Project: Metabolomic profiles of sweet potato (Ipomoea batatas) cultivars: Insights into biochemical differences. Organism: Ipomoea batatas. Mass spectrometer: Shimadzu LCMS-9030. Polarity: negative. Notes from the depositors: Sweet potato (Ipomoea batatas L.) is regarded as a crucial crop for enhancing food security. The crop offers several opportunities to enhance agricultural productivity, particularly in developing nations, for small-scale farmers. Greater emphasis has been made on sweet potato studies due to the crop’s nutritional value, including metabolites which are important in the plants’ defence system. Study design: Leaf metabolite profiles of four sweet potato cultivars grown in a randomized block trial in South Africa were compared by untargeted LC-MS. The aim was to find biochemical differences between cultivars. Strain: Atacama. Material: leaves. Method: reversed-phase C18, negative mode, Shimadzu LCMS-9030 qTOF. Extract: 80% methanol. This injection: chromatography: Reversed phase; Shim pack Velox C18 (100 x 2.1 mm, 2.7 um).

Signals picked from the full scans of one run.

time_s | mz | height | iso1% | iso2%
440 | 396.117 | 3.3e3 | - | -
440 | 448.514 | 3.1e3 | - | -
440 | 446.306 | 2.1e3 | - | -
440 | 449.805 | 1.7e3 | - | -
440 | 444.870 | 1.3e3 | - | -
440 | 422.563 | 1.1e3 | - | -
440 | 446.057 | 1.0e3 | - | -
440 | 548.098 | 9.8e2 | - | -
440 | 448.765 | 3.9e3 | - | -
440 | 449.022 | 2.8e3 | - | -
440 | 952.422 | 2.0e3 | 61 | -
440 | 447.009 | 1.9e3 | - | -
440 | 450.103 | 1.7e3 | - | -
440 | 450.518 | 1.4e3 | - | -
440 | 449.757 | 1.3e3 | - | -
440 | 184.983 | 1.2e3 | - | -
440 | 449.567 | 2.2e3 | - | -
440 | 844.485 | 2.0e3 | - | -
440 | 445.904 | 1.3e3 | - | -
440 | 968.603 | 3.6e3 | - | -
440 | 449.055 | 2.7e3 | - | -
440 | 964.389 | 1.7e3 | - | -
440 | 447.090 | 1.7e3 | - | -
440 | 421.736 | 1.6e3 | - | -
440 | 997.436 | 1.6e3 | - | -
440 | 942.586 | 1.4e3 | 46 | -
440 | 995.431 | 1.1e3 | - | -
440 | 980.442 | 1.1e3 | - | -
441 | 448.165 | 4.2e3 | - | -
441 | 615.166 | 3.0e3 | 43 | -
441 | 519.168 | 1.7e3 | - | -
441 | 406.146 | 1.3e3 | - | -
441 | 597.181 | 1.2e3 | - | -
441 | 444.566 | 1.0e3 | - | -
441 | 547.106 | 9.9e2 | - | -
441 | 843.482 | 3.9e3 | - | -
441 | 509.289 | 3.0e3 | 28 | -
441 | 531.178 | 2.6e3 | - | -
441 | 530.238 | 2.1e3 | - | -
441 | 448.939 | 1.5e3 | - | -
441 | 445.508 | 1.4e3 | - | -
441 | 448.992 | 2.1e3 | - | -
441 | 450.137 | 2.0e3 | - | -
441 | 653.303 | 2.0e3 | - | -
441 | 504.160 | 1.5e3 | - | -
441 | 447.067 | 1.4e3 | - | -
441 | 446.987 | 1.3e3 | - | -
441 | 422.632 | 1.3e3 | - | -
441 | 446.372 | 1.1e3 | - | -
441 | 447.162 | 4.5e3 | - | -
441 | 550.183 | 3.5e3 | - | -
441 | 445.299 | 1.9e3 | - | -
441 | 421.668 | 1.3e3 | - | -
441 | 422.706 | 1.2e3 | - | -
441 | 422.658 | 1.0e3 | - | -
441 | 184.980 | 1.0e3 | - | -
442 | 448.413 | 3.9e3 | - | -
442 | 595.184 | 2.3e3 | - | -
442 | 450.004 | 1.4e3 | - | -
442 | 445.697 | 1.3e3 | - | -
442 | 965.394 | 9.8e2 | - | -
442 | 449.119 | 2.7e3 | - | -
442 | 422.680 | 1.5e3 | - | -
442 | 447.038 | 1.4e3 | - | -
442 | 445.664 | 1.1e3 | - | -
442 | 253.218 | 1.0e3 | - | -
442 | 991.420 | 1.9e3 | - | -
442 | 883.513 | 1.7e3 | - | -
442 | 444.908 | 1.4e3 | - | -
442 | 995.409 | 1.3e3 | - | -
442 | 647.104 | 1.7e3 | - | -
443 | 587.171 | 2.3e3 | - | -
443 | 445.197 | 1.3e3 | - | -
443 | 449.691 | 2.2e3 | - | -
443 | 445.364 | 1.3e3 | - | -
443 | 444.545 | 1.3e3 | - | -
443 | 447.008 | 1.1e3 | - | -
443 | 381.233 | 2.7e3 | - | -
443 | 857.498 | 1.4e3 | - | -
443 | 421.880 | 1.1e3 | - | -
443 | 445.517 | 1.0e3 | - | -
444 | 447.106 | 1.9e3 | - | -
444 | 422.609 | 1.4e3 | - | -
444 | 421.781 | 1.1e3 | - | -
444 | 517.246 | 1.6e3 | - | -
444 | 447.154 | 3.7e3 | - | -
444 | 809.443 | 1.3e3 | 59 | -
444 | 995.432 | 1.1e3 | - | -
444 | 787.462 | 1.0e3 | - | -
444 | 997.442 | 1.0e3 | - | -
444 | 445.460 | 2.1e3 | - | -
444 | 991.431 | 1.2e3 | - | -
444 | 617.167 | 1.0e3 | - | -
444 | 589.183 | 2.9e3 | - | -
444 | 445.323 | 2.0e3 | - | -
445 | 567.210 | 3.5e3 | - | -
445 | 505.211 | 2.4e3 | - | -
445 | 584.232 | 1.2e3 | - | -
445 | 809.443 | 1.3e3 | 59 | -
445 | 447.059 | 1.2e3 | - | -
